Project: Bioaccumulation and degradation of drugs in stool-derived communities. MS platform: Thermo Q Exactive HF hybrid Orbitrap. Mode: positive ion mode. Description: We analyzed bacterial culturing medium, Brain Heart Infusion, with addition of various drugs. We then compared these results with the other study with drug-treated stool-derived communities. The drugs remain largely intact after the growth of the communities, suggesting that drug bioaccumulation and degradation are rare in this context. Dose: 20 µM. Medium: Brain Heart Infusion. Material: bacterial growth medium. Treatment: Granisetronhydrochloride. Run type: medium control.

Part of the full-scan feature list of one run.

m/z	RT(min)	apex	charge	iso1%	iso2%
302.171	1.66	4.1e5	-	-	-
148.087	1.66	3.9e5	-	-	-
97.076	1.66	3.0e6	-	-	-
379.173	1.66	2.2e6	1	18	-
169.061	1.66	2.2e6	-	-	-
136.069	1.66	1.6e6	-	-	-
113.108	1.66	1.0e6	-	-	-
217.118	1.66	9.5e5	-	-	-
241.062	1.66	9.2e5	-	-	-
137.038	1.66	7.3e5	-	-	-
285.144	1.66	6.7e5	-	-	-
541.123	1.66	5.3e5	-	-	-
247.075	1.66	3.6e5	-	-	-
258.135	1.67	1.5e6	-	-	-
281.033	1.67	6.1e5	-	-	-
99.056	1.67	4.9e5	-	-	-
299.124	1.67	3.7e5	-	-	-
159.028	1.68	4.8e6	1	6	-
273.085	1.68	4.7e6	1	12	-
155.082	1.68	2.6e6	-	-	-
229.118	1.68	2.3e6	1	14	-
295.066	1.68	1.3e6	-	-	-
236.971	1.68	1.2e6	-	-	-
175.002	1.68	1.1e6	-	-	-
215.102	1.68	9.7e5	-	-	-
179.118	1.68	8.8e5	-	-	-
267.170	1.68	7.2e5	-	-	-
175.119	1.68	5.7e5	-	-	-
340.023	1.68	5.6e5	-	-	-
216.102	1.68	5.0e5	-	-	-
415.198	1.68	4.6e5	-	-	-
377.101	1.68	4.6e5	-	-	-
233.092	1.68	4.4e5	-	-	-
355.118	1.68	4.2e5	-	-	-
119.016	1.68	4.0e5	-	-	-
207.113	1.68	3.7e5	-	-	-
278.114	1.68	2.9e6	1	16	-
113.035	1.68	2.4e6	-	-	-
345.002	1.68	1.1e6	-	-	-
264.138	1.68	9.3e5	-	-	-
257.150	1.68	7.0e5	-	-	-
189.114	1.68	5.4e5	-	-	-
96.045	1.68	3.7e5	-	-	-
138.043	1.69	2.7e6	1	7	-
100.076	1.69	1.8e6	-	-	-
182.104	1.69	1.6e6	-	-	-
128.082	1.69	1.1e6	-	-	-
225.160	1.69	9.9e5	-	-	-
486.176	1.69	9.9e5	-	-	-
268.027	1.69	9.3e5	-	-	-
245.077	1.69	9.1e5	-	-	-
277.997	1.69	5.9e5	-	-	-
188.165	1.69	5.5e5	-	-	-
210.135	1.69	3.8e5	-	-	-
435.035	1.69	3.5e5	-	-	-
111.056	1.70	3.3e6	-	-	-
102.103	1.70	2.9e6	-	-	-
302.114	1.70	7.6e5	-	-	-
129.102	1.70	6.8e5	-	-	-
297.146	1.70	4.8e5	-	-	-
221.129	1.70	4.7e5	-	-	-
192.102	1.70	4.5e5	-	-	-
95.050	1.70	4.2e5	-	-	-
133.061	1.70	3.8e5	-	-	-
60.045	1.70	4.7e6	-	-	-
146.071	1.70	3.7e6	1	8	-
120.056	1.70	2.8e6	-	-	-
284.140	1.70	2.6e6	-	-	-
144.081	1.70	2.5e6	-	-	-
254.123	1.70	2.3e6	-	-	-
118.123	1.70	1.9e6	-	-	-
213.123	1.70	1.9e6	-	-	-
211.144	1.70	1.2e6	-	-	-
161.108	1.70	1.1e6	-	-	-
282.155	1.70	1.0e6	-	-	-
458.062	1.70	9.5e5	-	-	-
259.079	1.70	9.1e5	-	-	-
237.097	1.70	7.9e5	-	-	-
170.093	1.70	7.9e5	-	-	-
163.060	1.70	5.9e5	-	-	-
185.129	1.70	5.8e5	-	-	-
195.099	1.70	4.7e5	-	-	-
195.123	1.70	4.1e5	-	-	-
346.187	1.70	3.9e5	-	-	-
100.112	1.71	2.4e6	-	-	-
332.139	1.71	5.7e5	-	-	-
163.087	1.71	5.3e5	-	-	-
145.061	1.71	5.1e5	-	-	-
566.093	1.71	5.1e5	-	-	-
134.071	1.71	4.8e5	-	-	-
113.071	1.71	3.9e5	-	-	-
178.073	1.71	3.9e5	-	-	-
265.191	1.71	3.8e5	-	-	-
188.092	1.71	3.8e5	-	-	-
340.187	1.71	3.7e5	-	-	-
101.034	1.71	3.7e5	-	-	-
67.026	1.71	3.9e6	-	-	-
368.029	1.71	2.5e6	-	-	-
363.050	1.71	2.1e6	-	-	-
229.097	1.71	1.1e6	-	-	-
467.200	1.71	8.6e5	-	-	-
87.092	1.71	6.5e5	-	-	-
158.154	1.71	5.4e5	-	-	-
230.129	1.71	5.0e5	-	-	-
243.116	1.71	4.9e5	-	-	-
156.138	1.71	4.7e5	-	-	-
110.522	1.71	4.5e5	-	-	-
129.066	1.71	4.5e5	-	-	-
152.071	1.71	4.5e5	-	-	-
84.081	1.72	4.5e6	-	-	-
128.107	1.72	3.0e6	-	-	-
136.076	1.72	1.6e6	-	-	-
350.156	1.72	1.1e6	-	-	-
319.162	1.72	1.1e6	-	-	-
124.076	1.72	8.3e5	-	-	-
67.276	1.72	6.3e5	-	-	-
274.274	1.72	5.7e5	-	-	-
130.159	1.72	5.6e5	-	-	-
222.085	1.72	5.3e5	-	-	-
301.155	1.72	5.2e5	-	-	-
259.144	1.72	5.1e5	-	-	-
242.118	1.72	3.8e5	-	-	-
522.103	1.73	2.7e6	-	-	-
160.108	1.73	2.0e6	-	-	-
313.162	1.73	1.2e6	-	-	-
245.128	1.73	9.7e5	-	-	-
296.033	1.73	8.5e5	-	-	-
193.064	1.73	5.9e5	-	-	-
130.050	1.73	5.2e5	-	-	-
116.144	1.73	2.1e6	-	-	-
213.087	1.73	1.3e6	-	-	-
589.120	1.73	1.3e6	-	-	-
150.058	1.73	5.3e5	-	-	-
269.345	1.73	4.5e5	-	-	-
151.087	1.73	3.7e5	-	-	-
268.117	1.74	3.0e6	-	-	-
201.087	1.74	1.5e6	-	-	-
213.135	1.74	5.3e5	-	-	-
67.277	1.74	5.1e5	-	-	-
83.061	1.75	4.2e6	-	-	-
195.161	1.75	9.2e5	-	-	-
113.724	1.75	7.1e5	-	-	-
89.507	1.75	6.4e5	-	-	-
224.012	1.75	5.8e5	-	-	-
111.020	1.75	4.9e5	-	-	-
146.154	1.75	4.7e5	-	-	-
283.201	1.75	3.7e5	-	-	-
230.144	1.75	3.2e6	-	-	-
426.261	1.75	1.8e6	1	27	-
113.726	1.75	1.5e6	-	-	-
186.124	1.75	9.6e5	-	-	-
269.338	1.75	6.0e5	-	-	-
309.228	1.75	5.4e5	-	-	-
80.025	1.75	5.1e5	-	-	-
215.088	1.75	5.0e5	-	-	-
125.107	1.75	4.9e5	-	-	-
435.082	1.76	2.5e6	-	-	-
104.086	1.76	1.5e6	-	-	-
440.109	1.76	1.4e6	-	-	-
255.017	1.76	1.1e6	-	-	-
327.050	1.76	1.1e6	-	-	-
261.145	1.76	8.3e5	-	-	-
139.123	1.76	7.1e5	-	-	-
89.060	1.76	5.2e5	-	-	-
369.032	1.76	4.7e5	-	-	-
136.048	1.77	1.3e6	-	-	-
213.991	1.77	8.2e5	-	-	-
197.140	1.77	6.3e5	-	-	-
170.129	1.77	7.7e5	-	-	-
103.809	1.78	1.4e6	-	-	-
127.087	1.78	9.8e5	-	-	-
246.170	1.78	5.0e5	-	-	-
110.020	1.79	4.0e6	-	-	-
89.042	1.79	3.5e6	-	-	-
106.069	1.79	2.9e6	-	-	-
141.001	1.79	9.9e5	-	-	-
292.129	1.79	8.9e5	-	-	-
154.990	1.79	8.5e5	-	-	-
102.092	1.79	3.6e6	-	-	-
312.192	1.79	2.2e6	-	-	-
104.407	1.79	1.1e6	-	-	-
98.512	1.80	2.9e6	-	-	-
60.081	1.80	2.2e6	-	-	-
183.989	1.80	1.0e6	-	-	-
247.119	1.80	7.2e5	-	-	-
104.405	1.81	4.3e6	-	-	-
103.810	1.81	4.2e6	3	27	-
81.034	1.81	3.2e6	-	-	-
89.507	1.81	7.7e5	-	-	-
186.981	1.81	5.2e5	-	-	-
188.128	1.82	4.4e6	-	-	-
207.207	1.82	3.6e6	-	-	-
114.167	1.82	1.1e6	-	-	-
97.969	1.82	1.0e6	-	-	-
181.988	1.82	8.0e5	-	-	-
120.066	1.82	7.1e5	-	-	-
328.915	1.82	6.5e5	-	-	-
112.087	1.83	1.0e6	-	-	-
158.027	1.83	1.6e6	-	-	-
103.131	1.83	1.1e6	-	-	-
